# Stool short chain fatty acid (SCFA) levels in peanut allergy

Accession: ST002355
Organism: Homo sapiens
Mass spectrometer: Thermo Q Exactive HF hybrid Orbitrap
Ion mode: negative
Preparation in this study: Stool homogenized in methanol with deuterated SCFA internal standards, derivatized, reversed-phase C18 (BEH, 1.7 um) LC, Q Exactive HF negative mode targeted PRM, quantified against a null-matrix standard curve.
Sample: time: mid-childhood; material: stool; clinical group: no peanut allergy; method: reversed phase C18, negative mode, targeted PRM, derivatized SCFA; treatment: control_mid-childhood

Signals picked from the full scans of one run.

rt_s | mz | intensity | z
336 | 267.887 | 7.0e3 | -
336 | 235.004 | 5.6e3 | -
336 | 194.927 | 6.2e3 | -
336 | 252.997 | 6.0e3 | -
336 | 259.883 | 5.4e3 | -
337 | 200.998 | 6.3e3 | -
337 | 323.901 | 6.0e3 | -
337 | 186.934 | 5.9e3 | -
337 | 452.924 | 8.1e3 | -
337 | 169.050 | 6.0e3 | -
338 | 168.002 | 7.6e3 | -
338 | 329.137 | 7.6e3 | -
338 | 185.027 | 6.8e3 | -
338 | 186.914 | 5.7e3 | -
338 | 268.094 | 1.2e4 | -
338 | 375.143 | 8.4e3 | -
338 | 252.996 | 6.1e3 | -
338 | 248.887 | 5.7e3 | -
339 | 159.886 | 6.2e3 | -
339 | 188.907 | 5.5e3 | -
339 | 235.863 | 1.7e4 | -
339 | 346.116 | 1.6e4 | -
339 | 237.908 | 5.7e3 | -
339 | 317.831 | 6.8e3 | -
339 | 174.828 | 6.2e3 | -
340 | 235.990 | 2.0e4 | -
340 | 228.994 | 6.7e3 | -
340 | 242.875 | 7.6e3 | -
340 | 174.997 | 7.4e3 | -
340 | 167.020 | 5.4e3 | -
340 | 222.911 | 8.6e3 | -
340 | 251.015 | 7.3e3 | -
340 | 187.038 | 6.3e3 | -
340 | 155.873 | 1.0e4 | -
340 | 191.931 | 7.4e3 | -
340 | 345.865 | 6.2e3 | -
341 | 331.023 | 5.6e3 | -
341 | 270.126 | 2.3e4 | -
341 | 327.860 | 6.8e3 | -
341 | 333.938 | 6.6e3 | -
341 | 166.907 | 2.1e4 | -
341 | 207.878 | 8.9e3 | -
341 | 248.919 | 6.3e3 | -
342 | 236.759 | 1.1e4 | -
342 | 206.988 | 9.9e3 | -
342 | 198.128 | 9.6e3 | -
342 | 248.900 | 8.1e3 | -
342 | 209.066 | 6.8e3 | -
342 | 161.902 | 6.0e3 | -
342 | 227.967 | 9.4e3 | -
342 | 165.055 | 6.5e3 | -
342 | 159.981 | 1.3e4 | -
342 | 287.913 | 9.6e3 | -
342 | 269.006 | 9.4e3 | -
342 | 346.124 | 8.0e3 | -
342 | 320.904 | 8.0e3 | -
342 | 308.917 | 7.8e3 | -
342 | 233.911 | 7.6e3 | -
342 | 248.887 | 6.7e3 | -
343 | 285.001 | 1.5e4 | -
343 | 236.999 | 1.3e4 | -
343 | 228.903 | 1.1e4 | -
343 | 185.006 | 9.0e3 | -
343 | 200.997 | 8.4e3 | -
343 | 443.866 | 1.0e4 | -
343 | 179.034 | 7.5e3 | -
343 | 288.973 | 1.9e4 | -
343 | 157.086 | 9.7e3 | -
343 | 191.931 | 8.5e3 | -
343 | 180.812 | 8.2e3 | -
344 | 300.997 | 2.3e4 | -
344 | 410.990 | 1.9e4 | -
344 | 273.093 | 1.2e4 | -
344 | 239.015 | 1.1e4 | -
344 | 333.967 | 1.1e4 | -
344 | 325.936 | 7.9e3 | -
344 | 150.019 | 1.3e4 | -
344 | 179.065 | 1.1e4 | -
344 | 197.811 | 9.7e3 | -
344 | 297.001 | 1.5e4 | -
344 | 166.943 | 1.1e4 | -
344 | 399.958 | 1.1e4 | -
345 | 261.069 | 1.4e4 | -
345 | 236.047 | 1.4e4 | -
345 | 446.907 | 1.3e4 | -
345 | 156.925 | 1.1e4 | -
345 | 278.090 | 1.1e4 | -
345 | 172.867 | 7.5e3 | -
345 | 430.115 | 1.7e4 | -
345 | 393.145 | 1.7e4 | -
345 | 153.063 | 1.7e4 | -
345 | 477.974 | 1.3e4 | -
345 | 207.984 | 1.2e4 | -
345 | 290.969 | 1.2e4 | -
345 | 185.082 | 1.0e4 | -
345 | 314.874 | 1.0e4 | -
345 | 162.998 | 1.0e4 | -
345 | 160.915 | 8.7e3 | -
345 | 209.921 | 2.2e4 | -
345 | 228.909 | 2.0e4 | -
345 | 447.053 | 1.9e4 | -
345 | 305.004 | 1.5e4 | -
345 | 452.067 | 1.3e4 | -
345 | 296.972 | 2.4e4 | -
345 | 241.066 | 2.1e4 | -
345 | 292.034 | 1.8e4 | -
345 | 197.812 | 1.3e4 | -
345 | 302.899 | 9.7e3 | -
346 | 235.991 | 2.2e4 | -
346 | 304.916 | 1.2e4 | -
346 | 196.343 | 1.2e4 | -
346 | 176.951 | 9.5e3 | -
346 | 266.067 | 9.1e3 | -
346 | 271.021 | 8.8e3 | -
346 | 166.926 | 6.3e3 | -
346 | 262.045 | 2.5e4 | -
346 | 318.922 | 2.1e4 | -
346 | 291.865 | 1.4e4 | -
346 | 320.919 | 1.4e4 | -
346 | 226.901 | 1.3e4 | -
346 | 317.007 | 1.3e4 | -
346 | 234.043 | 1.3e4 | -
346 | 231.031 | 1.0e4 | -
346 | 209.066 | 9.8e3 | -
346 | 311.993 | 2.2e4 | -
346 | 292.025 | 2.1e4 | -
346 | 300.977 | 1.2e4 | -
346 | 160.982 | 9.6e3 | -
346 | 218.963 | 8.3e3 | -
346 | 347.085 | 1.4e4 | -
346 | 291.956 | 1.4e4 | -
346 | 155.931 | 1.3e4 | -
346 | 297.001 | 1.2e4 | -
346 | 225.007 | 1.1e4 | -
346 | 154.898 | 9.9e3 | -
346 | 172.028 | 9.6e3 | -
347 | 295.983 | 2.0e4 | -
347 | 398.082 | 1.9e4 | -
347 | 289.024 | 1.5e4 | -
347 | 360.132 | 1.4e4 | -
347 | 305.994 | 1.4e4 | -
347 | 307.891 | 1.3e4 | -
347 | 256.847 | 1.3e4 | -
347 | 208.837 | 1.1e4 | -
347 | 320.891 | 1.1e4 | -
347 | 174.996 | 1.1e4 | -
347 | 170.985 | 8.1e3 | -
347 | 287.913 | 6.9e3 | -
347 | 322.063 | 1.6e4 | -
347 | 488.830 | 9.7e3 | -
347 | 403.879 | 9.6e3 | -
347 | 425.099 | 9.6e3 | -
347 | 186.934 | 9.4e3 | -
347 | 156.915 | 9.4e3 | -
347 | 352.873 | 1.4e4 | -
347 | 259.934 | 1.2e4 | -
347 | 222.911 | 1.2e4 | -
347 | 294.943 | 1.0e4 | -
347 | 207.878 | 9.8e3 | -
347 | 173.944 | 8.8e3 | -
347 | 200.165 | 8.3e3 | -
348 | 175.968 | 8.0e3 | -
348 | 248.919 | 6.9e3 | -
348 | 166.943 | 9.6e3 | -
348 | 171.027 | 6.6e3 | -
348 | 321.904 | 1.3e4 | -
348 | 195.002 | 1.2e4 | -
348 | 193.009 | 8.8e3 | -
348 | 181.947 | 5.6e3 | -
348 | 330.900 | 1.1e4 | -
348 | 333.899 | 9.5e3 | -
348 | 172.929 | 7.6e3 | -
348 | 197.940 | 7.5e3 | -
348 | 249.964 | 7.3e3 | -
348 | 308.998 | 6.9e3 | -
349 | 235.862 | 2.2e4 | -
349 | 289.937 | 1.0e4 | -
349 | 230.909 | 9.6e3 | -
349 | 236.878 | 9.6e3 | -
349 | 249.019 | 9.5e3 | -
349 | 150.934 | 8.6e3 | -
349 | 200.166 | 7.4e3 | -
349 | 179.892 | 7.3e3 | -
349 | 210.983 | 7.3e3 | -
349 | 249.942 | 7.1e3 | -
349 | 242.875 | 6.9e3 | -
349 | 334.998 | 6.9e3 | -
349 | 429.860 | 6.8e3 | -
349 | 236.912 | 6.2e3 | -
349 | 216.872 | 6.2e3 | -
349 | 309.880 | 1.2e4 | -
349 | 201.802 | 8.2e3 | -
349 | 337.889 | 8.2e3 | -
349 | 175.887 | 7.6e3 | -
349 | 216.869 | 7.4e3 | -
349 | 283.930 | 6.4e3 | -
349 | 229.874 | 1.6e4 | -
349 | 252.997 | 5.8e3 | -
349 | 401.171 | 2.3e4 | -
349 | 174.997 | 7.8e3 | -
349 | 258.819 | 7.5e3 | -
350 | 447.177 | 1.2e4 | -
350 | 286.913 | 1.0e4 | -
350 | 163.846 | 8.4e3 | -
350 | 233.911 | 6.7e3 | -
350 | 248.900 | 6.3e3 | -
350 | 214.049 | 5.9e3 | -
350 | 277.095 | 7.5e3 | -
350 | 256.822 | 7.3e3 | -
351 | 346.124 | 1.7e4 | -
351 | 161.849 | 9.8e3 | -
351 | 159.066 | 8.6e3 | -
351 | 174.915 | 8.4e3 | -
351 | 218.982 | 8.1e3 | -
351 | 191.930 | 6.2e3 | -
351 | 213.873 | 1.8e4 | -
351 | 298.941 | 7.4e3 | -
351 | 243.926 | 6.1e3 | -
351 | 345.865 | 5.6e3 | -
351 | 171.019 | 5.3e3 | -
351 | 172.830 | 1.6e4 | -
351 | 187.894 | 7.6e3 | -
351 | 175.924 | 5.9e3 | -
352 | 155.865 | 1.4e4 | -
352 | 218.963 | 9.1e3 | -
352 | 262.893 | 7.5e3 | -
352 | 199.936 | 5.5e3 | -
352 | 221.842 | 1.2e4 | -
352 | 255.858 | 1.1e4 | -
352 | 231.854 | 6.2e3 | -
352 | 269.926 | 6.8e3 | -
352 | 235.991 | 1.8e4 | -
352 | 309.914 | 6.5e3 | -
353 | 307.875 | 1.2e4 | -
353 | 207.984 | 8.3e3 | -
353 | 174.997 | 7.2e3 | -
353 | 288.937 | 6.9e3 | -
353 | 195.907 | 6.6e3 | -
353 | 332.933 | 6.0e3 | -
353 | 215.887 | 1.3e4 | -
353 | 399.920 | 9.6e3 | -
353 | 305.918 | 7.5e3 | -
353 | 320.904 | 6.4e3 | -
353 | 252.996 | 6.4e3 | -
353 | 287.913 | 5.8e3 | -
353 | 254.892 | 1.3e4 | -
353 | 251.822 | 8.9e3 | -
353 | 217.854 | 5.9e3 | -
353 | 264.890 | 5.6e3 | -
353 | 174.828 | 6.2e3 | -
354 | 159.938 | 1.1e4 | -
354 | 351.095 | 6.0e3 | -
354 | 308.998 | 5.8e3 | -
354 | 259.856 | 7.6e3 | -
354 | 234.052 | 7.4e3 | -
354 | 191.931 | 6.9e3 | -
354 | 209.066 | 6.7e3 | -
354 | 290.854 | 5.4e3 | -
355 | 217.884 | 8.3e3 | -
355 | 227.913 | 6.2e3 | -
355 | 213.887 | 5.9e3 | -
355 | 235.990 | 1.8e4 | -
355 | 177.844 | 1.2e4 | -
355 | 179.841 | 1.1e4 | -
355 | 207.984 | 8.8e3 | -
355 | 174.997 | 7.5e3 | -
355 | 219.931 | 5.9e3 | -
355 | 167.055 | 5.4e3 | -
356 | 195.924 | 6.1e3 | -
356 | 156.925 | 6.0e3 | -
356 | 200.933 | 5.8e3 | -
356 | 182.977 | 7.0e3 | -
356 | 294.986 | 5.5e3 | -
356 | 290.854 | 5.9e3 | -
357 | 307.917 | 8.0e3 | -
357 | 309.914 | 5.5e3 | -
357 | 355.894 | 5.3e3 | -
357 | 269.845 | 1.1e4 | -
357 | 194.855 | 9.0e3 | -
357 | 222.899 | 7.6e3 | -
357 | 323.901 | 5.9e3 | -
358 | 174.998 | 8.0e3 | -
358 | 250.047 | 8.9e3 | -
358 | 341.090 | 8.3e3 | -
358 | 200.997 | 2.5e4 | -
358 | 221.104 | 1.3e4 | -
358 | 247.138 | 5.7e3 | -
358 | 234.052 | 5.6e3 | -
358 | 265.887 | 1.2e4 | -
358 | 166.894 | 5.5e3 | -
359 | 235.864 | 1.5e4 | -
359 | 317.946 | 8.2e3 | -
359 | 172.831 | 6.4e3 | -
359 | 242.990 | 5.7e3 | -
359 | 235.991 | 2.0e4 | -
359 | 161.913 | 8.0e3 | -
359 | 308.998 | 6.5e3 | -
360 | 314.851 | 7.6e3 | -
360 | 273.924 | 7.2e3 | -
360 | 256.955 | 6.7e3 | -
360 | 227.913 | 5.8e3 | -
360 | 293.126 | 9.7e3 | -
360 | 253.827 | 7.8e3 | -
360 | 219.845 | 1.7e4 | -
360 | 211.003 | 6.2e3 | -
360 | 185.027 | 6.2e3 | -
360 | 216.872 | 5.7e3 | -
361 | 207.878 | 8.6e3 | -
361 | 264.860 | 6.5e3 | -
361 | 318.875 | 5.5e3 | -
361 | 231.854 | 5.4e3 | -
361 | 379.822 | 5.4e3 | -
361 | 321.102 | 1.1e4 | -
361 | 320.066 | 1.1e4 | -
361 | 272.981 | 5.4e3 | -
362 | 284.089 | 2.4e4 | -
362 | 308.089 | 7.8e3 | -
362 | 235.990 | 1.8e4 | -
362 | 330.095 | 7.0e3 | -
362 | 345.865 | 5.5e3 | -
362 | 167.020 | 5.4e3 | -
362 | 207.984 | 8.5e3 | -
362 | 161.902 | 7.5e3 | -
362 | 174.997 | 7.3e3 | -
362 | 265.131 | 2.0e4 | -
362 | 290.991 | 5.7e3 | -
363 | 332.933 | 6.0e3 | -
363 | 442.895 | 5.9e3 | -
363 | 189.132 | 1.4e4 | -
363 | 305.074 | 6.1e3 | -
363 | 287.913 | 5.4e3 | -
363 | 327.860 | 6.1e3 | -
364 | 182.988 | 6.0e3 | -
364 | 411.855 | 5.7e3 | -
364 | 266.924 | 5.6e3 | -
365 | 153.996 | 1.1e4 | -
365 | 174.997 | 7.7e3 | -
365 | 240.994 | 7.5e3 | -
365 | 181.937 | 6.0e3 | -
365 | 196.941 | 7.4e3 | -
365 | 161.935 | 5.7e3 | -
365 | 252.997 | 5.7e3 | -
365 | 211.918 | 9.3e3 | -
365 | 174.828 | 6.3e3 | -
366 | 235.862 | 1.9e4 | -
366 | 334.066 | 1.6e4 | -
366 | 174.915 | 8.3e3 | -
366 | 242.990 | 7.8e3 | -
366 | 322.153 | 7.0e3 | -
366 | 296.891 | 6.4e3 | -
366 | 191.931 | 5.5e3 | -
366 | 209.921 | 2.3e4 | -
366 | 267.887 | 6.5e3 | -
366 | 236.912 | 6.6e3 | -
367 | 201.906 | 1.4e4 | -
367 | 304.918 | 1.2e4 | -
367 | 249.964 | 7.2e3 | -
367 | 213.887 | 5.8e3 | -
367 | 235.991 | 1.8e4 | -
367 | 207.984 | 8.8e3 | -
367 | 169.050 | 6.7e3 | -
367 | 160.915 | 6.0e3 | -
367 | 256.955 | 5.6e3 | -
367 | 419.158 | 1.3e4 | -
367 | 307.105 | 1.1e4 | -
367 | 229.937 | 7.6e3 | -
367 | 323.901 | 6.1e3 | -
367 | 167.055 | 5.9e3 | -
367 | 198.885 | 5.4e3 | -
368 | 353.147 | 1.9e4 | -
368 | 198.922 | 1.2e4 | -
368 | 159.886 | 5.6e3 | -
368 | 231.854 | 5.4e3 | -
368 | 248.919 | 6.0e3 | -
368 | 213.880 | 5.7e3 | -
368 | 227.967 | 8.3e3 | -
368 | 249.942 | 5.7e3 | -
369 | 235.863 | 1.5e4 | -
369 | 230.900 | 5.7e3 | -
369 | 191.145 | 1.1e4 | -
369 | 248.900 | 7.4e3 | -
369 | 184.897 | 7.4e3 | -
369 | 174.997 | 7.1e3 | -
369 | 266.851 | 5.9e3 | -
369 | 202.918 | 5.4e3 | -
370 | 195.907 | 7.0e3 | -
370 | 313.872 | 5.9e3 | -
370 | 363.029 | 6.1e3 | -
370 | 252.997 | 6.5e3 | -
370 | 264.890 | 5.4e3 | -
371 | 301.919 | 1.7e4 | -
371 | 288.901 | 5.5e3 | -
371 | 171.066 | 2.0e4 | -
371 | 344.111 | 1.0e4 | -
371 | 218.854 | 6.2e3 | -
371 | 166.894 | 5.9e3 | -
371 | 321.114 | 2.1e4 | -
371 | 241.102 | 9.0e3 | -
371 | 321.943 | 6.6e3 | -
371 | 419.013 | 8.5e3 | -
